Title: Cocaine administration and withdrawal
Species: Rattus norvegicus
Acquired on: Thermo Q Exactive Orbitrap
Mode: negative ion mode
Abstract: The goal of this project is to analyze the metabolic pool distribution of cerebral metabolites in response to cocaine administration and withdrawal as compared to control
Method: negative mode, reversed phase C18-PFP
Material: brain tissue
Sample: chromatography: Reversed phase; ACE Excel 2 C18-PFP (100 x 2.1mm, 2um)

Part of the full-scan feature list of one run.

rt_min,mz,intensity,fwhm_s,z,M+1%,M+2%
0.78,253.1,1.5e6,3,1,10,2
0.78,507.0,1.7e5,2,1,20,-
0.79,427.0,1.0e5,2,1,24,6
0.80,425.1,4.0e4,2,1,32,-
0.81,503.1,1.7e6,2,1,18,5
0.81,677.1,1.5e5,2,1,29,11
0.81,341.0,8.1e4,2,1,11,-
0.82,389.1,1.3e5,2,1,20,3
0.84,116.0,4.1e5,2,1,6,1
0.85,222.0,4.5e4,2,1,8,9
0.86,179.0,1.4e5,2,1,9,-
0.87,665.0,9.2e5,2,1,25,9
0.87,304.1,1.1e5,3,1,12,6
0.87,817.0,1.2e5,2,1,36,12
0.88,151.0,2.3e5,2,1,8,-
0.88,235.1,4.3e4,2,-,-,-
0.91,415.2,2.3e5,4,1,16,4
0.94,196.0,7.7e4,2,1,14,3
0.94,862.1,5.5e4,2,1,37,12
0.96,201.1,5.0e4,3,1,11,4
0.96,283.1,1.0e5,2,1,12,3
0.97,305.0,6.8e4,2,1,13,3
1.00,181.0,1.6e5,2,1,8,-
1.01,192.0,7.7e4,3,1,15,3
1.03,349.2,5.5e4,2,1,19,-
1.04,827.1,1.4e6,5,1,30,11
1.04,151.0,4.8e5,2,1,7,5
1.04,978.9,1.8e5,2,1,47,19
1.04,357.1,5.1e4,4,1,20,12
1.05,148.1,6.9e4,3,1,12,-
1.05,405.1,4.9e4,2,1,22,8
1.09,183.0,5.8e4,4,-,-,-
1.09,122.0,5.7e4,2,1,9,-
1.09,165.0,3.9e4,5,-,-,-
1.14,346.1,4.2e4,2,1,12,3
1.19,989.2,1.2e6,2,1,37,13
1.20,168.0,5.9e4,2,1,10,-
1.26,223.0,1.1e5,3,1,12,3
1.27,242.0,1.0e5,3,-,-,-
1.33,236.1,8.6e4,2,1,14,2
1.34,130.0,2.7e5,2,1,7,1
1.34,737.3,1.2e5,2,1,48,3
1.34,344.2,4.2e4,2,1,15,-
1.35,818.4,3.5e5,2,1,29,4
1.36,278.1,2.6e5,2,1,13,3
1.36,557.0,1.8e5,3,1,23,7
1.37,899.4,4.0e5,2,1,20,-
1.37,318.1,1.1e5,2,1,14,7
1.37,901.0,5.0e4,1,-,-,-
1.38,980.5,3.4e5,2,1,31,5
1.38,521.9,1.3e5,2,1,21,5
1.39,111.0,5.7e5,2,-,-,-
1.39,486.9,5.7e5,2,1,21,6
1.39,438.0,3.8e4,1,1,30,18
1.40,243.0,9.7e5,2,1,11,2
1.40,133.1,7.0e5,2,1,8,-
1.40,377.0,5.5e4,2,1,18,8
1.40,130.0,3.4e5,2,1,7,-
1.40,393.1,8.1e4,2,1,23,12
1.42,461.9,4.4e4,1,-,-,-
1.42,218.1,1.3e6,2,1,11,2
1.43,437.0,3.0e5,2,1,20,5
1.44,257.1,9.0e4,1,1,13,-
1.44,232.0,6.1e4,2,1,14,6
1.44,476.0,5.6e4,2,1,24,-
1.46,384.1,7.3e4,2,1,22,-
1.47,247.1,1.1e5,3,1,13,8
1.48,443.2,2.7e5,2,1,24,5
1.49,314.1,5.4e4,2,1,18,-
1.52,405.2,2.8e5,2,1,20,4
1.52,811.0,6.6e4,2,1,37,10
1.53,673.1,1.9e5,2,1,31,8
1.54,267.1,3.2e6,2,1,12,2
1.54,535.0,5.9e5,2,1,23,5
1.54,802.8,4.1e5,2,1,33,8
1.54,275.1,1.6e5,2,1,15,2
1.54,135.0,7.7e4,2,1,7,-
1.55,697.0,7.7e4,2,1,24,11
1.56,429.2,1.4e5,2,1,19,4
1.57,380.2,1.9e5,2,1,18,4
1.57,283.1,1.6e5,3,-,-,-
1.59,282.1,8.6e5,2,-,-,-
1.59,203.0,9.2e4,2,1,10,-
1.59,412.2,8.6e4,2,1,17,10
1.59,565.0,8.4e4,2,1,30,-
1.59,847.9,7.6e4,2,1,43,15
1.61,251.1,3.8e4,2,1,15,-
1.64,344.0,4.0e4,3,1,26,9
1.65,210.1,1.0e5,2,1,11,2
1.65,274.1,6.8e4,2,1,14,5
1.65,157.1,4.2e4,2,1,11,-
1.65,192.1,3.8e4,2,1,13,-
1.67,176.0,4.3e4,4,1,12,4
1.69,369.2,1.5e5,2,1,17,3
1.70,238.1,8.2e4,2,1,17,-
1.72,854.2,4.7e4,2,1,41,18
1.75,267.1,1.7e5,2,1,15,7
1.75,416.2,9.6e4,2,1,22,10
1.75,279.2,5.0e4,3,1,24,-
1.76,426.2,5.0e4,2,1,25,12
